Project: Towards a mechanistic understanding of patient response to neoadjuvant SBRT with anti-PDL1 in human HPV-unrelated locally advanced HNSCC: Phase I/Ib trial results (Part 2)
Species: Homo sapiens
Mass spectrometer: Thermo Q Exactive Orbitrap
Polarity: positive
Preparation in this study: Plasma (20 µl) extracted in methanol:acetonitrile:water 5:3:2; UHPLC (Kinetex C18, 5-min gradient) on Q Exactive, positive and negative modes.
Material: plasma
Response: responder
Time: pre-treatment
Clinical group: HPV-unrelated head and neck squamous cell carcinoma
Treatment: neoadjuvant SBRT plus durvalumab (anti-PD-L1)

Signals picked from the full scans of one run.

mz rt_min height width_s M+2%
147.030 0.78 8.0e4 5 -
214.988 0.78 6.5e4 3 -
103.058 0.78 5.6e4 3 -
132.048 0.78 5.5e4 3 -
153.091 0.78 5.2e4 5 -
133.032 0.79 2.6e5 2 -
168.983 0.79 1.5e5 10 -
165.983 0.79 7.5e4 2 -
73.532 0.79 4.8e4 4 -
158.012 0.79 3.9e4 3 -
100.021 0.79 3.2e4 2 -
90.507 0.79 2.5e5 4 -
609.146 0.79 2.3e5 8 -
353.026 0.79 9.6e4 2 -
283.262 0.79 6.0e4 24 -
129.102 0.79 5.8e4 4 -
171.006 0.79 5.2e4 8 -
176.055 0.79 4.8e4 26 -
127.968 0.79 4.2e4 5 -
123.080 0.79 3.2e4 4 -
146.044 0.80 2.2e5 8 -
106.086 0.80 1.3e5 4 -
89.071 0.80 9.5e4 9 -
72.044 0.80 8.7e4 3 -
135.003 0.80 8.5e4 2 -
142.086 0.80 4.3e4 56 -
86.060 0.80 3.0e5 7 -
99.092 0.80 1.5e5 6 -
134.039 0.80 1.2e5 4 -
195.525 0.80 9.3e4 3 -
155.003 0.80 9.3e4 3 -
932.195 0.80 8.9e4 6 -
191.091 0.80 6.1e4 4 -
94.545 0.80 5.4e4 4 -
83.085 0.80 2.6e4 2 -
114.055 0.81 2.3e5 2 -
132.983 0.81 4.5e4 6 -
120.025 0.82 8.5e4 1 -
102.535 0.82 6.7e4 2 -
107.019 0.82 5.0e4 9 -
79.018 0.82 3.9e4 2 -
178.090 0.82 3.2e4 3 -
90.526 0.82 3.0e5 45 -
310.022 0.82 5.8e4 13 -
101.047 0.82 4.8e4 3 -
235.169 0.82 4.1e4 4 -
137.096 0.82 2.7e4 3 -
639.103 0.83 3.6e5 16 -
113.071 0.83 1.8e5 57 -
116.107 0.83 1.3e5 12 -
130.988 0.83 1.0e5 10 -
96.515 0.83 7.5e4 17 -
127.075 0.83 7.0e4 3 -
236.089 0.83 5.1e4 5 -
70.013 0.83 4.7e4 5 -
391.986 0.83 4.7e4 13 -
220.051 0.83 3.5e4 8 -
186.993 0.84 7.4e4 10 -
357.007 0.84 7.0e4 11 -
90.091 0.84 5.5e4 5 -
143.107 0.84 4.2e4 5 -
292.959 0.84 3.8e4 3 -
111.092 0.84 3.6e4 3 -
151.075 0.84 3.2e4 3 -
106.520 0.84 1.1e5 8 -
129.980 0.84 6.6e4 10 -
192.159 0.84 4.4e4 3 -
142.987 0.84 4.0e4 2 -
112.024 0.84 3.9e4 4 -
153.127 0.84 2.9e4 7 -
629.104 0.85 2.1e5 14 -
134.039 0.85 1.2e5 6 -
636.104 0.85 8.6e4 16 -
78.999 0.85 5.0e4 55 -
173.514 0.85 4.6e4 3 -
252.943 0.85 4.3e4 23 -
127.964 0.85 3.6e4 4 -
135.117 0.85 3.0e4 3 -
219.047 0.85 2.5e5 57 -
255.232 0.85 9.0e4 2 -
172.004 0.85 5.4e4 7 -
127.979 0.85 4.6e4 7 -
359.007 0.85 4.3e4 13 -
134.117 0.86 8.8e4 7 -
130.978 0.86 8.1e4 8 -
210.061 0.87 3.7e5 3 -
133.032 0.87 2.4e5 2 -
229.154 0.87 2.1e5 15 -
104.053 0.87 6.5e4 2 -
118.050 0.87 5.6e4 24 -
187.985 0.87 5.5e4 4 -
289.981 0.87 5.4e4 5 -
85.028 0.87 4.8e4 5 -
955.200 0.87 4.5e4 4 -
122.060 0.87 3.7e4 6 -
73.065 0.87 3.5e4 8 -
148.023 0.87 3.5e4 2 -
148.988 0.87 3.5e4 4 -
175.985 0.87 3.3e4 5 -
229.012 0.88 1.3e5 2 -
